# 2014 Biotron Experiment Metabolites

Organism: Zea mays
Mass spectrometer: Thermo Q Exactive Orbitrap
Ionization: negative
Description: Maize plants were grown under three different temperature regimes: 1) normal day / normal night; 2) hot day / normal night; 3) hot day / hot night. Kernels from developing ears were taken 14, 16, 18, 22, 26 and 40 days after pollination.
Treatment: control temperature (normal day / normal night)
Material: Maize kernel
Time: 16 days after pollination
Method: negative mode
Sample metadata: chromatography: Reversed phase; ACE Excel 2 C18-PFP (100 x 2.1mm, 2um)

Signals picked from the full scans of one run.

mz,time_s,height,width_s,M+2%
492.0741,492,3.0e4,4,-
440.0734,492,2.9e4,3,-
426.1407,492,2.5e4,5,-
138.8600,492,2.5e4,7,-
420.1401,492,2.4e4,4,-
281.1391,493,7.0e4,5,-
368.0977,493,6.8e4,10,-
203.0925,493,3.9e4,7,-
317.9511,493,3.3e4,34,-
321.1558,493,3.0e4,4,-
185.0822,493,2.7e4,9,-
414.8885,493,2.4e4,9,-
448.1104,494,1.1e5,5,-
402.1045,494,8.9e4,4,-
88.9875,494,8.5e4,15,-
470.0912,494,5.6e4,4,-
113.0175,494,4.2e4,56,-
355.1034,495,7.6e4,5,-
113.1101,495,5.2e4,4,-
421.1345,495,4.7e4,4,-
316.8971,495,4.0e4,7,-
91.0933,495,3.2e4,5,-
197.0817,495,3.1e4,7,-
248.9197,495,3.0e4,38,-
166.0228,495,2.6e4,7,-
288.9367,495,3.0e4,50,-
520.9096,495,2.5e4,16,-
421.0909,496,3.3e4,3,-
521.0868,496,2.8e4,4,-
89.0237,497,1.9e5,3,-
375.1274,497,1.6e5,7,-
453.1004,497,1.6e5,5,-
75.0080,497,1.4e5,130,-
364.1030,497,4.3e4,5,-
443.1150,497,4.3e4,10,-
246.0976,497,4.3e4,6,-
462.0636,497,3.2e4,5,-
408.0711,497,2.7e5,5,32
502.0502,497,1.8e5,5,-
164.0351,497,1.7e5,5,-
576.0528,497,1.6e5,5,-
745.1919,497,1.4e5,4,-
430.0512,497,1.2e5,6,-
570.0363,497,1.2e5,5,-
499.1073,497,1.1e5,6,-
470.0695,497,1.1e5,5,-
767.1789,497,9.7e4,4,-
149.0114,497,9.2e4,5,-
492.0502,497,5.7e4,6,-
192.0303,497,5.0e4,4,-
644.0419,497,4.7e4,5,-
498.0418,497,4.3e4,6,-
638.0228,497,4.2e4,6,-
518.0268,497,3.6e4,4,-
432.0500,497,3.1e4,5,-
540.0035,497,2.6e4,4,-
841.2556,498,1.8e5,4,-
566.1246,498,1.6e5,6,-
909.2388,498,1.3e5,4,-
572.1138,498,1.0e5,7,-
718.1195,498,9.2e4,7,-
634.1149,498,6.3e4,6,-
937.3040,498,6.0e4,4,-
568.0725,498,5.4e4,7,-
531.1482,498,5.1e4,7,-
652.1316,498,3.7e4,4,-
776.2982,498,3.6e4,4,-
977.2258,498,3.2e4,4,-
835.1559,498,3.1e4,3,-
456.0505,498,3.0e4,4,-
72.9925,498,3.0e4,80,-
552.1812,498,2.9e4,4,-
560.0374,498,2.7e4,5,-
556.1653,498,2.6e4,4,-
524.0360,498,2.4e4,4,-
644.1123,499,1.0e5,7,-
598.1093,499,4.2e4,5,-
666.0944,499,4.1e4,6,-
353.0515,499,3.8e4,6,-
220.0611,499,3.6e4,6,-
486.0762,499,2.6e4,4,-
538.1663,499,2.5e4,4,-
734.0860,499,2.3e4,5,-
537.1409,499,2.3e4,8,-
636.0632,500,3.1e4,5,-
215.0919,500,2.8e4,15,-
197.0290,500,2.7e4,9,-
228.9627,500,2.6e4,13,-
186.1134,501,2.2e5,5,-
254.1005,501,2.7e4,4,-
528.1706,502,2.0e5,8,-
596.1584,502,4.7e4,7,-
106.0408,502,3.1e4,16,-
482.1642,502,3.1e4,4,-
156.9756,502,2.3e4,8,-
362.9395,503,2.8e4,13,-
112.9533,503,4.6e4,19,-
335.1432,503,4.6e4,5,-
199.0602,503,4.0e4,7,-
126.0196,503,2.3e4,14,-
